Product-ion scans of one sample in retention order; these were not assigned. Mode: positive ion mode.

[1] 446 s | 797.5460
       MZ   rel_int
-------------------
  184.073       999
  519.293       795
  779.539       545
  778.537       528
  780.553       365

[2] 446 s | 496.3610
       MZ   rel_int
-------------------
  184.074       999
  104.108       559
  478.330       289
  479.333        63
  258.112        57
  335.262        50
   86.095        43
  105.111        40
  185.077        33
  313.269        22

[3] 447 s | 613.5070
       MZ   rel_int
-------------------
  335.258       999
  595.472       967
  261.221       532
  337.274       488
  596.476       408
  333.243       396
  259.205       339
  521.437       244
  336.262       230
  539.446       165
  241.192       115
  338.280       111
  109.102       111
  543.405       107
  522.437       103
  503.373        99
   95.086        97
  161.134        91
  489.357        87
  597.479        86
  517.387        84
  263.236        79
  540.447        79
  123.117        78
  147.116        78
  243.210        76
  149.134        73
  262.226        73
  135.118        71
  529.392        70
  163.148        66
  159.118        66
  173.133        61
  515.376        61
  260.210        59
  531.407        59

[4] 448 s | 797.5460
       MZ   rel_int
-------------------
  184.074       999
  519.294       938
  778.533       613
  779.540       516
  780.549       286

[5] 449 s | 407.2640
       MZ   rel_int
-------------------
  317.179       999
  318.183       201
  335.258       124
  277.136        46
  319.177        43
  158.997        31
   81.070        30
  109.102        29
   91.043        24
  135.114        23
  147.118        23
  261.223        22
  183.068        22
  127.041        22
  145.107        21
   95.085        21

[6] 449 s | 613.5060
       MZ   rel_int
-------------------
  335.258       999
  595.472       909
  337.274       502
  261.221       482
  596.475       448
  259.205       335
  333.242       301
  521.434       252
  336.262       232
  539.445       217
  241.192       154
  109.102       129
  503.376       124
  489.358       120
  597.475       120
  123.118       116
  543.408       105
  522.438       100
  149.132       100
  262.225        99
  338.275        99
  147.118        98
  161.132        92
  317.249        91
   95.086        91
  121.102        85
  135.117        84
  517.390        75
  334.245        75
  263.235        73
  243.211        72
  529.384        72
  491.374        72
  540.441        70
  531.401        70
  323.258        69

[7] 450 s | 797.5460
       MZ   rel_int
-------------------
  184.074       999
  519.294       716
  779.542       461
  778.536       457
  780.550       385
  520.296       241

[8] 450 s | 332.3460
       MZ   rel_int
-------------------
  240.269       999
   91.055       363
  109.102       236
   95.086       213
   81.070       209
  121.102       180
  135.119       144
  107.086       139
  261.222       130
  241.272       125
  119.085       104
   67.054       100
  123.115        99
  149.133        95
  147.115        88
  173.131        86
  243.209        80
  145.101        74
   93.070        74
  133.102        65
  137.132        64
  131.088        61
  159.121        59
  105.071        59
   92.060        54
  261.210        50
  163.148        50
   97.100        49

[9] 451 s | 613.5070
       MZ   rel_int
-------------------
  335.259       999
  595.471       981
  337.273       516
  261.221       465
  596.476       394
  259.206       345
  333.243       339
  521.437       281
  336.260       201
  539.443       175
  338.277       139
  543.403       137
  503.374       126
  489.359       123
  109.101       107
  241.196       102
  135.118       101
  161.133        96
  262.224        94
  149.133        94
  317.249        90
  522.440        88
  597.479        87
   95.086        86
  173.133        85
  529.390        81
  133.101        78
  263.238        77
  517.389        75
  334.246        75
  159.118        73
  121.102        71
  147.116        69
  531.399        66
  243.213        65
  540.454        65

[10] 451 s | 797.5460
       MZ   rel_int
-------------------
  184.074       999
  519.293       812
  779.542       417
  778.538       389
  520.293       259

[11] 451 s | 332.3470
       MZ   rel_int
-------------------
  240.268       999
   91.055       525
   95.086       440
   81.071       318
  261.220       266
  121.101       248
  109.102       210
   93.069       208
  241.271       189
  123.116       185
  135.116       165
  149.133       161
  107.085       161
  173.133       148
  133.104       141
   67.055        98
  252.874        98
  119.085        94
   79.055        93
  243.209        86
   69.071        85
  137.134        83
  159.116        81
  317.247        70
  163.144        69
  187.150        66
   58.063        64
  147.118        61

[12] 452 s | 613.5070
       MZ   rel_int
-------------------
  595.472       999
  335.258       957
  337.273       538
  261.221       448
  596.475       447
  259.206       369
  333.243       360
  336.260       255
  521.435       251
  539.442       188
  241.192       158
  503.371       128
  489.357       126
  338.276       124
  334.245       114
  597.479       113
  262.225       113
  543.404       107
  147.116       105
  522.436        99
  529.387        95
  135.117        91
  173.134        90
  123.117        85
  161.133        83
  243.211        83
  109.102        83
  317.247        77
  557.427        77
  163.149        76
  121.102        75
  263.236        73
   95.086        72
  260.211        72
  159.116        72
   81.071        71

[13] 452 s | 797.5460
       MZ   rel_int
-------------------
  184.074       999
  519.293       740
  778.537       551
  779.542       424
  780.551       346

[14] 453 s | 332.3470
       MZ   rel_int
-------------------
  240.268       999
   91.055       515
  109.101       352
   95.086       322
  121.101       305
  119.086       249
   81.070       215
  261.221       212
  135.117       191
  133.101       171
  107.085       169
   93.070       159
  159.117       139
  241.271       137
   67.054       126
  147.117       117
  243.213       114
  145.103       104
  123.118        92
  149.134        92
  131.089        78
  173.133        71
   58.064        68
  293.211        65
  161.133        64
   79.054        64
  262.228        59
  105.070        52
  134.107        52
  111.083        47
  252.879        47
   69.068        47
  136.115        42
  163.149        42

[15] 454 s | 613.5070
       MZ   rel_int
-------------------
  595.472       999
  335.258       998
  337.274       506
  261.222       468
  596.476       444
  333.243       349
  259.206       290
  521.437       249
  336.262       235
  539.448       175
  522.439       131
  262.223       123
  241.193       122
  135.117       121
   95.087       115
  543.405       115
  503.374       115
  489.357       113
  161.134       112
  529.388       109
  338.276       102
  109.102       101
  597.481        98
  317.248        92
  147.119        91
  334.248        89
  123.117        88
  121.102        81
  149.134        80
  540.446        79
  517.387        79
  243.209        74
  531.412        72
  133.102        72
  263.237        71
  159.117        70

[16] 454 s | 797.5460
       MZ   rel_int
-------------------
  184.073       999
  519.292       716
  778.534       445
  780.552       302

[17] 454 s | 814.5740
       MZ   rel_int
-------------------
  184.074       999
  780.552       123
  796.553       117
  781.553        79
  589.481        76
  797.553        74
  259.209        46
  798.566        43
  313.275        39
  185.078        32
  778.534        22

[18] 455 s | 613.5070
       MZ   rel_int
-------------------
  335.259       999
  595.472       933
  337.273       513
  261.221       499
  596.477       391
  333.242       361
  259.205       321
  521.435       299
  336.262       199
  539.446       170
  503.374       141
  522.438       140
  241.195       129
  543.405       126
  338.277       118
  161.134       112
  123.116       105
  109.101       105
  489.357        99
  529.390        98
  243.211        95
  262.224        92
  135.117        90
  147.117        90
  149.134        89
  531.404        85
  121.103        84
  597.479        82
  263.236        78
  517.390        76
  173.133        74
  540.450        71
   95.086        69
  133.102        65
  334.245        63
  317.247        59

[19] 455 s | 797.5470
       MZ   rel_int
-------------------
  184.074       999
  519.292       759
  778.538       406
  779.539       367
  780.545       281
  520.295       278

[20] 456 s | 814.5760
       MZ   rel_int
-------------------
  184.074       999
  780.553       152
  796.545       131
  781.554        92
  259.204        73
  797.548        67
  589.485        66
  185.078        54
  313.273        45
  333.242        26
  798.566        24
  782.567        20

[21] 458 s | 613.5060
       MZ   rel_int
-------------------
  335.257       999
  595.471       898
  337.272       467
  261.221       419
  596.475       416
  333.243       345
  259.206       311
  521.434       227
  336.261       221
  539.445       152
  241.190       132
  338.277       120
  109.101       119
  503.373       116
  543.404       110
  262.224        99
  597.477        93
  149.132        92
  489.357        92
  522.438        84
  121.101        82
  123.118        82
  135.117        82
   95.085        81
  317.249        80
  161.132        77
  147.118        76
  173.133        76
  334.245        75
  263.236        74
  531.403        73
  517.387        69
  529.389        65
  540.451        63
   81.070        61
  163.149        57

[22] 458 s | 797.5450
       MZ   rel_int
-------------------
  184.073       999
  519.293       807
  779.540       418
  778.534       401
  780.548       368
  520.298       274

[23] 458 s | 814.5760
       MZ   rel_int
-------------------
  184.074       999
  780.551       160
  796.546       133
  781.551        71
  797.555        67
  185.078        62
  313.275        50
  259.207        48
  589.483        42
  798.554        33
  782.558        22

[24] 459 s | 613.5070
       MZ   rel_int
-------------------
  335.259       999
  595.472       959
  261.221       484
  337.273       477
  596.474       424
  259.207       352
  333.242       345
  336.261       250
  521.434       243
  539.443       178
  503.374       148
  338.276       136
  109.101       129
  522.438       125
  543.405       116
  241.193       116
  161.132       114
  489.358       104
  517.388       103
  597.479       101
  529.386       101
  147.118        97
  262.224        95
  123.117        94
  135.117        93
  334.244        92
   81.070        79
  531.400        78
  173.133        76
  175.148        76
  149.132        75
  159.116        74
   95.086        71
  163.148        68
  317.247        66
  491.377        66

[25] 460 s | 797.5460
       MZ   rel_int
-------------------
  184.074       999
  519.291       734
  780.551       348
  778.536       346
  779.541       327

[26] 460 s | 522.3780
       MZ   rel_int
-------------------
  184.074       999
  104.108       634
  504.345       288
  505.346        99
  185.076        61
  105.110        49
  258.110        37
  339.288        33
   86.097        20

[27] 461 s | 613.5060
       MZ   rel_int
-------------------
  335.258       999
  595.472       957
  337.273       537
  596.475       466
  261.221       461
  259.206       377
  333.243       343
  521.435       244
  336.261       233
  539.445       172
  503.372       141
  109.101       136
  543.405       129
  241.190       126
  262.225       115
  522.438       114
  489.358       114
  123.117       103
  597.479        97
  338.277        93
  135.117        92
  161.132        91
  531.403        90
   95.086        89
  173.134        87
  147.116        82
  163.149        81
  517.387        81
  149.133        78
  334.245        77
  529.386        76
  243.211        76
  540.448        74
  317.247        73
   81.070        69
  159.117        65

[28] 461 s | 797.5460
       MZ   rel_int
-------------------
  184.074       999
  519.294       800
  778.537       356
  780.550       340
  779.540       330

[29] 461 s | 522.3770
       MZ   rel_int
-------------------
  184.073       999
  104.107       640
  504.342       322
  505.350        88
  185.077        65
  258.106        36
  186.082        24
  105.112        23

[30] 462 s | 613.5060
       MZ   rel_int
-------------------
  335.258       999
  595.471       934
  337.273       514
  261.221       449
  596.475       432
  333.243       350
  259.205       315
  521.435       268
  336.261       219
  539.444       170
  503.372       148
  241.192       121
  489.360       116
  338.277       112
  543.403       109
  109.102       106
  522.439       105
  597.476       102
  334.245        94
  262.223        94
  135.117        92
  161.132        90
  517.389        89
  529.388        88
  147.117        85
  123.117        80
  317.246        79
  173.133        76
  149.134        75
  263.237        74
   95.085        72
  137.133        68
   81.070        67
  531.403        64
  121.102        62
  243.211        61

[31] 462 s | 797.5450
       MZ   rel_int
-------------------
  184.074       999
  519.294       700
  780.546       395
  778.538       370
  779.538       351

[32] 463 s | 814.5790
       MZ   rel_int
-------------------
  184.074       999
  780.553       183
  796.551       133
  781.553        85
  797.551        84
  185.077        76
  313.274        41
  589.485        37
  259.205        32
  798.556        30
  726.470        27
  590.485        23
  778.532        20
  685.469        20

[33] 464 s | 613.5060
       MZ   rel_int
-------------------
  335.258       999
  595.472       996
  337.273       560
  261.221       454
  596.476       411
  333.243       353
  259.207       331
  521.435       265
  336.262       251
  539.448       197
  241.192       158
  338.277       115
  135.117       113
  489.358       111
  123.117       110
  503.373       110
  109.101       108
  543.404       106
  597.480       105
  147.117       102
  522.439        96
   95.085        96
  161.133        91
  262.225        89
  334.246        88
  517.387        88
  529.389        87
  159.117        81
  243.210        81
  173.133        79
  317.247        78
  531.403        77
  121.102        77
  149.133        76
  260.209        66
  263.236        65

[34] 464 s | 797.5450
       MZ   rel_int
-------------------
  184.073       999
  519.294       659
  780.550       394
  779.541       312
  778.534       303
  520.295       255

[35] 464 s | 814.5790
       MZ   rel_int
-------------------
  184.074       999
  780.553       181
  796.548       145
  797.550        93
  781.559        83
  185.078        66
  589.489        39
  313.272        35
  259.207        29
  782.562        25
  726.472        23
  798.548        22

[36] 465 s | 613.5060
       MZ   rel_int
-------------------
  335.258       999
  595.472       919
  337.272       496
  596.476       469
  261.221       452
  333.243       333
  259.206       298
  336.262       246
  521.434       235
  539.445       170
  503.373       141
  338.276       135
  489.359       122
  522.439       112
  161.133       108
  543.404       107
  109.102        95
   95.086        95
  597.475        94
  147.118        91
  135.117        91
  123.117        89
  262.225        86
  241.197        85
  334.246        85
  173.134        75
  531.402        74
  260.209        74
  243.212        73
  529.388        72
  517.389        70
  121.102        67
  133.102        65
  475.340        63
  163.149        63
  175.148        62

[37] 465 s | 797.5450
       MZ   rel_int
-------------------
  184.074       999
  519.291       651
  778.536       403
  780.553       373
  779.538       263

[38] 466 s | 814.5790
       MZ   rel_int
-------------------
  184.074       999
  780.554       180
  796.546       165
  781.557       113
  797.551        91
  185.076        78
  259.206        35
  589.482        33
  782.560        25
  798.556        25
  726.464        24
  313.273        23

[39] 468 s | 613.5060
       MZ   rel_int
-------------------
  335.258       999
  595.472       994
  337.273       520
  261.221       456
  596.474       424
  333.242       358
  259.205       333
  521.434       273
  336.262       235
  539.446       156
  241.190       138
  543.403       131
  522.440       124
  109.102       122
  503.375       121
  489.357       120
  338.277       115
  262.225       104
  597.475       100
  123.118        99
   95.086        98
  529.391        92
  334.246        92
  161.133        89
  263.236        86
  135.117        84
  121.102        80
  147.117        80
  243.210        78
  517.386        75
  149.133        74
  317.249        74
  173.134        67
  159.117        67
  531.404        65
  260.210        63

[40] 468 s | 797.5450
       MZ   rel_int
-------------------
  184.074       999
  519.292       598
  780.551       438
  778.534       321

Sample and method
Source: Camellia sinensis
Sample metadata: material: green tea
Title: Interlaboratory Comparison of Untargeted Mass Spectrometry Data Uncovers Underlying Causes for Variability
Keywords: natural products, green tea, comparison
Accession: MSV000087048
